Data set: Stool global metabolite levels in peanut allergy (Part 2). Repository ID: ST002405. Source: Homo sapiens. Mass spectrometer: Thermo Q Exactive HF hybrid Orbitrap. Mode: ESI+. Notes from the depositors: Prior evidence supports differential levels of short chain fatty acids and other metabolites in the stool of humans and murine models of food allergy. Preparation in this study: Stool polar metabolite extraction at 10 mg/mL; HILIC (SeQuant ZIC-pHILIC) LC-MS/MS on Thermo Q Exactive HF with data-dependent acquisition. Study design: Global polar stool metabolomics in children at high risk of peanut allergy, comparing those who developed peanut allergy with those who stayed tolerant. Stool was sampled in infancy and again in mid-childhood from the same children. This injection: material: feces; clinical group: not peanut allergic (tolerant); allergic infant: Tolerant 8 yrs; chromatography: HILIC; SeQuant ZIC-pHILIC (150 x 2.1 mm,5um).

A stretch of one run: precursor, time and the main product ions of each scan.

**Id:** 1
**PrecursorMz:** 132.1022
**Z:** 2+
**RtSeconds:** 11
69.0709   69
70.6959   25
77.6580   23
77.9402   26
84.8452   26
85.0028   20
86.0971   1000
93.3157   23
132.1024   94
138.5585   21
$$$$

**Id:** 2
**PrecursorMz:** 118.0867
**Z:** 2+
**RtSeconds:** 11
55.0552   234
56.0503   89
72.0816   1000
81.2121   22
84.9019   22
87.0446   22
100.0762   86
101.0605   212
107.8765   34
118.0866   135
$$$$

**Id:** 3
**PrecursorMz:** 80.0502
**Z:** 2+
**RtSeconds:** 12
53.0395   13
80.0503   1000
$$$$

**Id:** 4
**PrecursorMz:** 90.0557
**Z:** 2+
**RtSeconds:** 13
55.0552   21
57.0582   20
70.0661   63
72.0816   1000
73.0657   26
90.0557   30
96.2266   22
$$$$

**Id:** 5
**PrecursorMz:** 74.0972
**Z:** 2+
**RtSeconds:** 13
56.0503   105
57.0345   43
70.6951   10
71.0432   10
74.0972   1000
77.5491   9
84.6087   9
84.7488   10
84.7542   9
84.7700   9
$$$$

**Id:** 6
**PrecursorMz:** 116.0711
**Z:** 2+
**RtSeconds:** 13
70.0660   1000
116.0710   315
$$$$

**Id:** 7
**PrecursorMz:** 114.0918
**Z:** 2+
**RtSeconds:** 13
64.4144   12
69.0708   67
77.5072   10
79.0549   67
84.6907   11
84.7187   12
96.0813   45
97.0654   14
97.5676   11
114.0918   1000
$$$$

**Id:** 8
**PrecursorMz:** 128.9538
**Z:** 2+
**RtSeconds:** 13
62.9826   220
70.6981   38
75.0059   30
78.2816   28
78.3977   34
78.4136   27
85.6605   30
107.8811   29
121.7900   43
128.9538   1000
$$$$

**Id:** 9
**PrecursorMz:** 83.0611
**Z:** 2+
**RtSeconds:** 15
58.9403   48
64.4197   46
77.7168   49
77.7769   50
77.7888   63
77.7933   59
81.2863   55
83.0611   1000
85.0353   61
93.2986   50
$$$$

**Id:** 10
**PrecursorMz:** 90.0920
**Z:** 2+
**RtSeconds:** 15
70.0661   45
70.7011   28
72.0816   1000
74.3375   26
77.6164   29
77.9461   26
80.9644   27
84.8154   26
84.8335   27
90.0920   594
$$$$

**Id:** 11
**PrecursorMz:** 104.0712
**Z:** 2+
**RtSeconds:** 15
58.0660   1000
77.5852   91
77.6338   92
84.8157   100
86.0608   285
87.0449   437
88.8194   110
104.0713   282
107.8799   143
121.7911   101
$$$$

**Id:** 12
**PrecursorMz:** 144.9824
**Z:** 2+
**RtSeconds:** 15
62.9299   416
85.4645   39
86.0973   121
96.2231   44
99.5111   39
103.9563   52
121.9666   1000
128.1071   55
144.9824   240
153.0015   38
$$$$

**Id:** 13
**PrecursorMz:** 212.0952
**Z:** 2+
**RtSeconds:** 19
58.0660   51
59.0502   9
72.0815   38
90.0920   29
93.9332   10
93.9696   9
123.0114   36
181.8516   9
195.1117   24
212.0953   1000
$$$$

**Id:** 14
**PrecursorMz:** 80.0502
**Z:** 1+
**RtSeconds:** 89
53.0396   12
80.0502   1000
$$$$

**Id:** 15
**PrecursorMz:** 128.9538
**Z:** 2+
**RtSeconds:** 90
62.9826   234
76.5733   20
79.9994   26
80.1400   21
83.7271   23
86.3699   22
91.8352   29
107.8889   20
128.9536   1000
131.6716   21
$$$$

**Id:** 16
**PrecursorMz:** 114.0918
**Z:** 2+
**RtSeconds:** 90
69.0708   61
77.0049   13
77.0102   14
77.0389   14
79.0550   62
80.4681   14
96.0812   55
96.8602   12
97.0651   14
114.0917   1000
$$$$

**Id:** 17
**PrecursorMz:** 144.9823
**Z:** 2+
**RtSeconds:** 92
62.9299   537
73.9854   27
77.1116   31
84.2780   35
84.2863   34
84.4454   29
121.7907   32
121.9664   1000
144.9826   137
153.2410   33
$$$$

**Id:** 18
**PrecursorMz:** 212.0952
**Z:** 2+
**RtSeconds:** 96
58.0661   48
59.0499   7
72.0816   33
73.9664   6
77.1635   8
77.2163   8
88.0764   8
90.0920   24
123.0114   33
212.0952   1000
$$$$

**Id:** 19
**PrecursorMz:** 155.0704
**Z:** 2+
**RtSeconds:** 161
65.0392   51
67.0549   83
71.0499   96
81.0341   54
95.0497   1000
97.0652   94
114.0919   62
125.0601   115
127.0755   234
155.0703   490
$$$$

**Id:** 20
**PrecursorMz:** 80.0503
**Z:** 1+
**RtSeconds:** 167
53.0395   12
80.0502   1000
$$$$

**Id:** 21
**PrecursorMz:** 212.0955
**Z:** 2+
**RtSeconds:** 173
58.0660   47
72.0815   45
76.4087   11
79.8590   11
83.5096   10
87.3972   11
88.0765   14
90.0919   23
123.0117   28
212.0953   1000
$$$$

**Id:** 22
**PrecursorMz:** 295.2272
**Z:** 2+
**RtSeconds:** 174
55.0552   189
67.0550   256
79.0547   154
81.0708   191
95.0862   160
99.0810   187
151.1119   184
179.1433   225
277.2159   1000
295.2272   490
$$$$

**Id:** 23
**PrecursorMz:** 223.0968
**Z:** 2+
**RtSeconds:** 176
65.0394   61
67.0553   27
93.0708   27
95.0864   31
121.0290   114
121.0400   54
149.0234   1000
163.1483   28
177.0547   446
187.1486   25
$$$$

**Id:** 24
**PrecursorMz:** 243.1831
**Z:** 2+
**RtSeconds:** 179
62.0611   64
81.0705   162
84.0812   101
102.0918   652
123.1169   157
193.1385   197
243.1829   1000
300.3167   48
302.1958   308
424.3061   79
$$$$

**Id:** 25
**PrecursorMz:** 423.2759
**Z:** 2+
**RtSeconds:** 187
73.0291   107
89.0603   590
130.0654   270
131.0687   149
133.0860   497
177.1124   175
294.1902   126
405.3174   85
406.2485   676
414.7618   1000
$$$$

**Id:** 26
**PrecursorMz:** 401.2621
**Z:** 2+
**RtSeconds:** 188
73.0293   132
80.0551   99
89.0603   631
102.0679   106
133.0861   497
177.1120   200
221.1384   135
384.2351   1000
392.7484   719
401.2654   95
$$$$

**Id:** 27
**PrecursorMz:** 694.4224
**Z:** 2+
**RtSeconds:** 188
73.0291   61
87.0447   214
89.0603   740
95.0497   47
111.0443   60
133.0861   414
177.1122   91
677.3959   166
685.9091   992
694.4217   1000
$$$$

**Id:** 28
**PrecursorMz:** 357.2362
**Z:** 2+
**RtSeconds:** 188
73.0291   102
89.0603   588
102.0679   89
133.0861   399
177.1121   198
199.1251   108
221.1378   103
243.1516   96
340.2092   1000
348.7225   137
$$$$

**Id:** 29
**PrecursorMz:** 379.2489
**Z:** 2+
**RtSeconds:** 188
73.0292   97
80.0550   78
89.0603   524
102.0679   85
133.0860   406
177.1122   176
199.1253   75
221.1381   109
362.2220   1000
370.7351   366
$$$$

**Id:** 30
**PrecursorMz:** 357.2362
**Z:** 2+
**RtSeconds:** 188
73.0291   81
80.0551   73
89.0603   492
102.0680   101
133.0861   447
177.1124   179
199.1257   107
221.1382   99
340.2094   1000
348.7225   121
$$$$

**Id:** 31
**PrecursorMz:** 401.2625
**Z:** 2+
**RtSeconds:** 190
73.0292   116
80.0552   91
89.0603   610
102.0680   105
133.0860   498
177.1122   205
221.1381   126
384.2351   1000
392.7485   708
401.2610   87
$$$$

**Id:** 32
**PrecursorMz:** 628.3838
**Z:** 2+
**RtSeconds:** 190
73.0292   47
87.0447   134
89.0604   640
95.0498   47
111.0446   63
133.0861   415
177.1122   99
611.3563   148
619.8698   993
628.3826   1000
$$$$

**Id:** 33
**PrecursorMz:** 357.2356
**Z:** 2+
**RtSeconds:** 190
73.0292   79
89.0603   519
102.0680   77
133.0861   415
155.0990   87
177.1122   220
199.1254   79
221.1385   128
340.2093   1000
348.7225   150
$$$$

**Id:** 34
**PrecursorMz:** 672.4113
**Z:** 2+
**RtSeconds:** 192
73.0293   50
87.0448   138
89.0604   556
95.0499   34
111.0443   42
133.0862   339
177.1121   90
655.3831   91
663.8961   675
672.4092   1000
$$$$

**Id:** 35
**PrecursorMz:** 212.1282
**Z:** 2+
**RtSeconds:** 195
55.0551   304
83.0862   229
124.1121   34
126.0915   629
138.1277   31
152.1070   59
166.1227   142
171.1490   66
194.1176   1000
212.1280   669
$$$$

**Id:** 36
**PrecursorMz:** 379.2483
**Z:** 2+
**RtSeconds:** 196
73.0292   105
80.0551   94
89.0604   581
102.0681   101
133.0860   438
177.1124   195
199.1249   73
221.1383   134
362.2223   1000
370.7357   352
$$$$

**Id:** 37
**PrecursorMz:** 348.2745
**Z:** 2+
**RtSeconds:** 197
55.0552   160
67.0551   278
81.0706   165
155.1069   301
173.1175   1000
189.1127   159
195.1381   288
213.1485   304
277.2161   353
295.2267   418
$$$$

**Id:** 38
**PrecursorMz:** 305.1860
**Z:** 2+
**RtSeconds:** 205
120.0811   157
121.0889   132
162.0915   22
180.1021   1000
305.1848   36
$$$$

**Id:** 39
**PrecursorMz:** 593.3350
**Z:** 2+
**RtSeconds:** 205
136.0758   95
180.1020   81
211.1230   219
225.1385   101
269.1285   93
343.1651   191
344.1729   542
468.2493   172
469.2570   65
593.3333   1000
$$$$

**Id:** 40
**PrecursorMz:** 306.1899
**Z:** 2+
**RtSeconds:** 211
120.0811   163
121.0861   83
121.0878   84
122.0923   103
180.1019   699
181.1054   1000
221.1280   32
$$$$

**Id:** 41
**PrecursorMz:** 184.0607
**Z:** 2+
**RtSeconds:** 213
65.0394   63
92.0501   52
110.0605   21
120.0447   39
138.0552   30
148.0393   442
166.0500   1000
184.0605   453
$$$$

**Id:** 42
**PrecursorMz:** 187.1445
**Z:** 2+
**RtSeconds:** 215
60.0451   26
62.0610   21
69.0707   116
72.0451   46
86.0971   813
100.0761   24
128.1072   667
145.1336   1000
169.1335   62
187.1442   582
$$$$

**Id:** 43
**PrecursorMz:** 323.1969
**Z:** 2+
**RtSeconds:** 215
67.0551   69
108.0812   506
124.0762   68
138.0912   59
166.0863   91
168.1020   1000
180.1020   349
182.0813   68
305.1856   345
323.1961   241
$$$$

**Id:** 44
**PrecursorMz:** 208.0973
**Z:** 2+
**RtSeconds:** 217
79.4418   21
91.0550   48
103.0547   121
120.0811   1000
162.0914   254
166.0864   477
208.0970   50
$$$$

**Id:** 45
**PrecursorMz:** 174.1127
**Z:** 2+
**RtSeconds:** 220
57.0707   47
69.0707   37
72.0815   89
85.0653   38
86.0971   1000
90.0556   90
118.0865   35
128.1072   555
132.1021   399
156.1020   61
$$$$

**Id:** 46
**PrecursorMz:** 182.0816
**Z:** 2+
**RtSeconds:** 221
91.0549   113
93.0704   47
95.0498   58
95.0611   64
108.0812   48
122.0969   92
136.0758   570
164.0707   1000
165.0548   43
182.0809   89
$$$$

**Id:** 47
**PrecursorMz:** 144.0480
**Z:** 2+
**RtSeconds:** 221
65.0394   12
84.0452   11
99.0268   18
112.0218   18
113.0297   275
114.0378   11
126.0374   109
126.0916   14
144.0479   1000
$$$$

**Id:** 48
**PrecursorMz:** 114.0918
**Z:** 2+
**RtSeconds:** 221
55.0551   14
68.0503   7
69.0707   58
79.0549   69
80.2520   7
83.9413   7
83.9905   7
96.0814   46
97.0652   20
114.0917   1000
$$$$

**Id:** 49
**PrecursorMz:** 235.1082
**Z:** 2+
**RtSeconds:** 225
58.0660   64
86.0971   1000
91.0548   44
118.0654   79
145.0758   40
147.0917   84
173.0709   38
191.0815   126
217.0973   183
235.1078   698
$$$$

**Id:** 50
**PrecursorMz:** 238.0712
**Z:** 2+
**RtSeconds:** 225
68.0502   246
81.0342   37
84.0450   191
107.0496   60
114.0553   282
142.0500   1000
164.0709   118
170.0451   97
192.0652   99
238.0709   170
$$$$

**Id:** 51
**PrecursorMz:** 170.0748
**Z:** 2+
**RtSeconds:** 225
54.0347   29
55.0425   35
81.0454   180
82.0532   84
86.0969   9
122.0715   100
123.0793   407
124.0870   8
170.0747   1000
$$$$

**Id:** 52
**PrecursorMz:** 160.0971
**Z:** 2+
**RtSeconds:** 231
57.0708   489
61.0115   45
71.0499   316
76.0401   670
84.5836   41
85.0655   431
90.0556   1000
104.0535   42
112.0764   52
160.0978   63
$$$$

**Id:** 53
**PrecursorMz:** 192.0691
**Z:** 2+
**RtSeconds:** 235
56.0504   355
61.0115   331
68.0505   67
98.0606   428
104.0533   744
133.0320   220
144.0657   1000
146.0635   313
150.0585   668
174.1490   95
$$$$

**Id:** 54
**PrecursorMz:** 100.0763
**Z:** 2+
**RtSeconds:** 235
55.0551   18
56.0504   119
70.0660   10
72.0815   21
82.0659   44
83.0863   9
100.0763   1000
$$$$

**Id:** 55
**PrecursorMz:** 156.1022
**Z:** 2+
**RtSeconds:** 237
58.0660   66
69.0707   168
72.0814   77
86.0971   773
95.0861   65
110.0604   76
110.0969   55
128.1073   224
138.0916   160
156.1020   1000
$$$$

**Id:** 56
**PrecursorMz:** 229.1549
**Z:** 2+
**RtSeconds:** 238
70.0659   223
86.0971   481
91.0551   48
116.0709   1000
133.1014   115
147.1171   61
151.1115   93
193.1221   133
211.1323   147
229.1549   341
$$$$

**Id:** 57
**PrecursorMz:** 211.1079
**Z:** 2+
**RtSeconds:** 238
91.0546   61
105.0705   70
133.1013   233
134.0602   393
140.0709   68
147.1167   90
151.1115   142
152.0707   561
193.1224   151
211.1080   1000
$$$$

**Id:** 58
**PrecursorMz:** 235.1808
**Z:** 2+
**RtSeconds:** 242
58.0660   72
86.0971   1000
91.0549   30
118.0654   58
145.0761   37
147.0918   58
173.0710   30
191.0816   94
217.0974   158
235.1807   486
$$$$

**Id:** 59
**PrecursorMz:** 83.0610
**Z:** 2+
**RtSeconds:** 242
70.3241   50
70.3569   44
76.6067   43
76.6114   53
79.9886   45
80.0137   49
83.0611   1000
86.3570   43
87.6265   49
87.6721   52
$$$$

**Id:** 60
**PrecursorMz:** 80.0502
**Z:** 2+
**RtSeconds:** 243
53.0395   13
80.0502   1000
$$$$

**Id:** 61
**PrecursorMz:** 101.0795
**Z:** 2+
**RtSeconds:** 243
56.0504   64
57.0537   88
59.0613   7
73.0849   6
76.7565   7
83.0690   37
84.0524   8
84.1290   6
96.2170   6
101.0796   1000
$$$$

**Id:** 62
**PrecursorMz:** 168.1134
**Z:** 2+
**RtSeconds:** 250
68.0504   51
89.0605   157
95.0610   1000
108.0812   42
109.0765   30
112.0874   243
150.1029   247
151.0966   151
168.1137   800
$$$$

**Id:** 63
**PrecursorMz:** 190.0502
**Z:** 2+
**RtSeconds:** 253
74.0609   23
89.0390   74
102.0554   28
116.0498   180
120.0660   69
144.0460   21
144.1021   39
162.0551   827
173.0807   27
190.0500   1000
$$$$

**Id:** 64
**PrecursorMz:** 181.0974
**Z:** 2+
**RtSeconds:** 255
67.0299   129
69.0454   70
108.0561   71
108.0686   66
121.0761   100
122.0590   66
124.0511   108
135.0915   104
138.0663   123
181.0975   1000
$$$$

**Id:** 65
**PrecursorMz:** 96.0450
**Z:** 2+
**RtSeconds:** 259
68.0504   43
77.3704   7
96.0450   1000
$$$$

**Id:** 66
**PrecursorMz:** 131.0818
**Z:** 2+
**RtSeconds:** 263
70.0296   39
70.0659   184
88.0764   1000
114.0555   34
131.0815   125
$$$$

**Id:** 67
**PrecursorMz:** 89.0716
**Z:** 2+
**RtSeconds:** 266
72.0452   1000
89.0716   151
$$$$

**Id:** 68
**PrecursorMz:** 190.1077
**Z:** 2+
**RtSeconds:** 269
74.0610   90
89.0392   81
102.0554   88
116.0499   215
120.0659   205
130.0656   53
144.0453   35
162.0551   1000
173.0812   38
190.1063   37
$$$$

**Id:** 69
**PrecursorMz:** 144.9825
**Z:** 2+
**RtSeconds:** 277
62.9299   466
86.0606   41
99.0641   41
103.9563   49
121.9665   1000
144.9825   131
$$$$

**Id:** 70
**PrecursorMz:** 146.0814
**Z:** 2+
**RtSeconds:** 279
56.0504   167
61.0116   189
71.0500   558
76.0399   1000
77.1907   153
77.2144   138
77.9419   138
96.2223   154
107.8740   166
150.6548   135
$$$$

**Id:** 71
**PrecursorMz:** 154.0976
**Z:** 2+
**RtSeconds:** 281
68.0503   43
83.0611   33
95.0610   1000
112.0873   213
136.0870   233
154.0977   573
$$$$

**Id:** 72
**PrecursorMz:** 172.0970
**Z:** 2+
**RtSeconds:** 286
67.0551   89
70.0659   109
84.0815   283
95.0498   258
112.0761   323
113.0602   102
126.0915   761
130.0865   441
154.0861   369
172.0969   1000
$$$$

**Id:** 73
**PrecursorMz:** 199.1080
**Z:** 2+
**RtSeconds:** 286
70.0659   49
109.0764   298
121.0762   49
124.0996   49
153.1025   47
156.1019   62
163.0870   55
181.0977   161
181.1336   60
199.1078   1000
$$$$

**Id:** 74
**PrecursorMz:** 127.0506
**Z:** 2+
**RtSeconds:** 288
54.0346   27
56.0503   31
77.3417   9
81.0454   11
82.0293   42
84.0451   93
109.0401   79
109.0766   21
110.0241   236
127.0504   1000
$$$$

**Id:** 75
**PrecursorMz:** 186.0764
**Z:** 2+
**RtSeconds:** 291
68.0503   44
84.0815   43
94.0658   27
98.0607   26
112.0761   298
123.0795   27
140.0707   1000
140.1071   167
168.1019   27
186.0762   252
$$$$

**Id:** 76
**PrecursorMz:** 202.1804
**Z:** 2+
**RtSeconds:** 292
57.0708   15
58.0660   21
62.0610   82
81.0705   16
84.0815   51
85.0655   39
86.0971   18
102.0919   241
184.0966   19
202.1803   1000
$$$$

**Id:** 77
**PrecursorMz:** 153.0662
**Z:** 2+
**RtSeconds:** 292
67.0424   9
80.0501   18
83.8544   8
96.0451   10
108.0452   42
110.0605   96
126.0551   69
135.0549   9
136.0390   39
153.0660   1000
$$$$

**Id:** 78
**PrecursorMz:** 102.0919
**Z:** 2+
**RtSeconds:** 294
57.0344   225
57.0709   213
67.0550   304
70.6969   43
84.0039   46
84.0815   1000
85.0655   504
87.9549   49
102.0918   832
107.8803   50
$$$$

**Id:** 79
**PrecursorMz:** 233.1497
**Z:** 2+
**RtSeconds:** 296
56.0505   49
69.0709   46
74.0608   194
86.0971   1000
120.0663   59
132.1023   47
187.1451   56
215.1434   86
233.1511   151
$$$$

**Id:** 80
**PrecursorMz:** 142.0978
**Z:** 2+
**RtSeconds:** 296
55.0551   37
58.0660   122
69.0707   47
70.0658   39
72.0816   849
96.0813   184
98.0606   110
114.1030   189
124.0759   33
142.0976   1000
$$$$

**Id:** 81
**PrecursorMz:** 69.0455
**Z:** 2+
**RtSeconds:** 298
69.0455   1000
$$$$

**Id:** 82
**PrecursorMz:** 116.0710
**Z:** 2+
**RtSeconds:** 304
55.0187   196
55.0551   71
56.0503   25
57.0344   39
70.0659   270
71.0499   40
76.7995   12
80.2518   11
98.0606   369
116.0710   1000
$$$$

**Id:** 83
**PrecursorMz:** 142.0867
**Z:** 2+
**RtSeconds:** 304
55.0552   41
57.0582   40
58.0660   150
69.0707   44
72.0815   1000
96.0813   172
98.0607   30
114.1028   218
142.0860   222
$$$$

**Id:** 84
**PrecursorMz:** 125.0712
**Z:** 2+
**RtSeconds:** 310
79.0378   36
80.0503   135
81.0534   97
83.0612   46
97.0481   65
107.0609   1000
125.0710   129
$$$$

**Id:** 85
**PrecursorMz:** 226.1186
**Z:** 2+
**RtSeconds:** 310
97.0292   230
110.0717   1000
155.0702   168
156.0769   626
173.0812   366
180.0656   324
180.1141   287
191.0920   167
208.1171   424
226.1183   933
$$$$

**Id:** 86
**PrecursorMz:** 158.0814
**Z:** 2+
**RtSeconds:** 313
69.0342   130
81.0341   31
84.0450   127
84.0813   57
95.0495   41
112.0219   52
112.0761   1000
113.0297   188
140.0704   104
158.0813   523
$$$$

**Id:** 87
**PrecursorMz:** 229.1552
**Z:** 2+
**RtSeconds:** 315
70.0660   737
86.0971   381
109.0767   39
116.0710   643
122.0840   73
139.0870   40
151.1236   50
211.1085   42
211.1446   113
229.1550   1000
$$$$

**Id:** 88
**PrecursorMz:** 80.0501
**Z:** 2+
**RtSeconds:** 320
53.0394   18
80.0502   1000
$$$$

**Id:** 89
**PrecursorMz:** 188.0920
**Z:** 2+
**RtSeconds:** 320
84.0452   208
98.0607   385
126.0555   135
128.0707   368
142.0324   460
142.0863   907
146.0603   158
170.0813   488
170.1173   139
188.0922   1000
$$$$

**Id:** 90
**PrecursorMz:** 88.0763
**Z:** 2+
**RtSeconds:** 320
53.0395   69
70.0659   1000
71.0500   118
76.1318   20
79.4766   24
83.1291   20
86.3589   21
88.0764   732
100.5456   20
$$$$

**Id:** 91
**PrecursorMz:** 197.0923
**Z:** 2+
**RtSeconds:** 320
87.0448   74
108.0811   56
111.0557   81
121.0765   120
153.1388   91
154.0862   84
167.0820   87
179.0815   98
180.0652   78
197.0921   1000
$$$$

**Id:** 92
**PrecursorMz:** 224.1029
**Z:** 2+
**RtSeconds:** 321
109.0761   51
111.0445   27
112.0509   208
114.0667   66
122.0601   59
164.0699   60
164.0822   82
178.0857   30
206.0931   1000
224.1004   90
$$$$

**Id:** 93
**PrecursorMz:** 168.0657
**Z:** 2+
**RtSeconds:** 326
67.0551   78
94.0658   170
95.0610   21
96.0449   22
106.0657   30
122.0603   127
138.0550   26
150.0552   1000
150.0905   30
168.0657   413
$$$$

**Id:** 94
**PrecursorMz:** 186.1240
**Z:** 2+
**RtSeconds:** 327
55.0551   21
68.0503   55
84.0452   21
84.0815   32
94.0657   30
112.0761   306
114.0666   27
140.0707   1000
140.1064   36
186.1249   275
$$$$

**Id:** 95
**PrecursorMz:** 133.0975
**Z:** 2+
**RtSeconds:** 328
55.0551   786
72.0815   418
73.0406   559
73.0656   1000
77.9413   139
80.2213   153
90.0919   193
98.0607   539
115.0871   970
133.0984   177
$$$$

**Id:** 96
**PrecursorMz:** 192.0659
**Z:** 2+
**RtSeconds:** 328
55.0187   29
86.0607   111
105.0010   63
118.0654   20
128.0497   161
132.0476   166
133.0319   60
146.0601   1000
174.0556   175
192.0655   43
$$$$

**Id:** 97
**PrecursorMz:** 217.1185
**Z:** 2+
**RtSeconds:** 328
83.0612   89
84.0451   656
88.0766   95
114.0380   122
128.0714   111
129.0661   289
130.0501   1000
147.0765   356
200.0926   86
217.1208   96
$$$$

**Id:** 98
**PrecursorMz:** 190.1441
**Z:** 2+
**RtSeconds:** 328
70.0660   119
84.0816   113
102.0918   124
126.1279   180
144.1021   438
144.1384   1000
148.0970   116
172.0970   385
172.1329   125
190.1439   656
$$$$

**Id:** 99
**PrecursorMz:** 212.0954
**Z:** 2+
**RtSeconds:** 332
58.0660   39
70.0659   27
72.0815   37
90.0919   24
123.0112   24
125.0709   39
166.0858   28
194.0806   80
195.0763   135
212.0944   1000
$$$$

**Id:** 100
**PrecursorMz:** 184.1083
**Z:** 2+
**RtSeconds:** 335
80.0501   55
81.0455   326
95.0609   77
107.0609   201
124.0759   45
124.0873   118
125.0712   114
138.0913   78
166.0982   1000
184.1112   377
$$$$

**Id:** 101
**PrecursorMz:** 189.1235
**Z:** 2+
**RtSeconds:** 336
55.0551   113
72.0815   1000
86.0971   688
87.0560   23
115.0505   154
171.0844   42
189.1231   120
$$$$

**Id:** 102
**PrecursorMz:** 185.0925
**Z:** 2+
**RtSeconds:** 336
81.0455   96
95.0611   105
107.0607   68
121.0764   71
139.0867   93
141.0657   69
149.0712   199
167.0819   432
167.1009   235
185.0925   1000
$$$$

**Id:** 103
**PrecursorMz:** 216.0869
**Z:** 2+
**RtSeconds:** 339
68.0505   142
84.0451   529
114.0556   127
130.0501   1000
142.0501   264
152.0709   169
181.0497   260
198.0763   759
198.1121   351
216.0868   331
$$$$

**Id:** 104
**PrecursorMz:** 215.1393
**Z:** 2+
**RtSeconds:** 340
55.0552   53
70.0659   168
72.0815   251
116.0710   433
123.0919   114
137.1076   85
167.1179   58
197.0935   89
197.1286   297
215.1391   1000
$$$$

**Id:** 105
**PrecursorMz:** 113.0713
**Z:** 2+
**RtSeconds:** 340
68.0503   95
70.0295   231
95.0610   1000
96.0085   160
113.0713   609
$$$$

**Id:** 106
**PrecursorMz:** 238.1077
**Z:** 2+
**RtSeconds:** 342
86.0607   377
95.0498   141
107.0499   224
123.0444   113
135.0681   286
147.0919   108
165.0547   247
192.0670   307
192.1018   1000
221.0924   366
$$$$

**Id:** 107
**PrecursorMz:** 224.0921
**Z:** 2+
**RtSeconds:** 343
91.0548   461
119.0491   199
122.0607   196
136.0758   1000
164.0700   240
165.0547   250
178.0864   640
182.0812   611
207.0762   237
224.0931   282
$$$$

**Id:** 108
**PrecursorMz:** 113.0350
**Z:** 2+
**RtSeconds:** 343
68.0503   90
70.0295   385
95.0244   41
95.0610   727
96.0086   253
113.0350   1000
$$$$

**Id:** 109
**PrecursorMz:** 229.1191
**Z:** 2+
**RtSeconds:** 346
70.0659   1000
86.0971   271
116.0710   499
137.0713   46
138.0551   33
181.0972   54
193.0966   73
211.1081   196
229.1184   527
$$$$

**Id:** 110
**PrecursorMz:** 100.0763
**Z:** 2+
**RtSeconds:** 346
55.0187   11
55.0551   30
56.0504   91
72.0817   20
77.9405   8
79.4934   8
82.0658   57
83.0862   26
87.0339   8
100.0763   1000
$$$$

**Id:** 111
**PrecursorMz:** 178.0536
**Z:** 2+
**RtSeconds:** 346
60.0453   175
72.0452   119
74.0608   193
100.0761   121
118.0867   102
130.0865   79
133.0319   319
136.0766   126
136.0970   404
160.0970   1000
$$$$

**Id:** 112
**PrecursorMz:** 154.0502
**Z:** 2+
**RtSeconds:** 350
67.0424   10
80.0502   20
96.0447   13
108.0449   52
110.0605   51
113.0349   72
126.0553   81
136.0394   19
136.0760   10
154.0500   1000
$$$$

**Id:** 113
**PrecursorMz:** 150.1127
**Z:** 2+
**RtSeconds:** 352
56.0504   10
70.0660   160
88.0764   111
94.0658   10
106.0866   16
114.0917   44
122.0605   32
132.1021   277
133.0509   23
150.1126   1000
$$$$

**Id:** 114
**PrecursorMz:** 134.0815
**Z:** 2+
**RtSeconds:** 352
56.0505   130
74.0608   495
77.9408   52
83.4560   51
88.0222   659
88.0767   54
92.0713   648
116.0710   1000
131.8153   61
134.0820   60
$$$$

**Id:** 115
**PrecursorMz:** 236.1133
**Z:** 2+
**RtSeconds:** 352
84.0450   405
86.0971   599
87.1003   340
96.0447   180
126.0552   1000
138.0551   428
144.0656   472
168.0656   167
186.0764   578
204.0867   565
$$$$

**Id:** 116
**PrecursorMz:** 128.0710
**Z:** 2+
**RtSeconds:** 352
55.0551   127
58.0660   415
69.0343   26
82.0658   1000
86.0607   114
86.3624   25
100.0761   48
100.0875   127
110.0605   24
128.0707   627
$$$$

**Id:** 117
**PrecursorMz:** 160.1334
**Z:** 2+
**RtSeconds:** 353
55.0551   20
56.0503   31
70.0659   28
96.0812   26
100.0763   1000
114.0917   260
114.1280   69
142.0863   21
160.1333   100
$$$$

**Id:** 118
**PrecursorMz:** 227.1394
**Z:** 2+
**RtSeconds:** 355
109.0766   42
135.0919   123
149.1073   156
150.1152   63
179.1177   78
182.0816   41
209.0958   53
209.1287   372
210.0760   47
227.1393   1000
$$$$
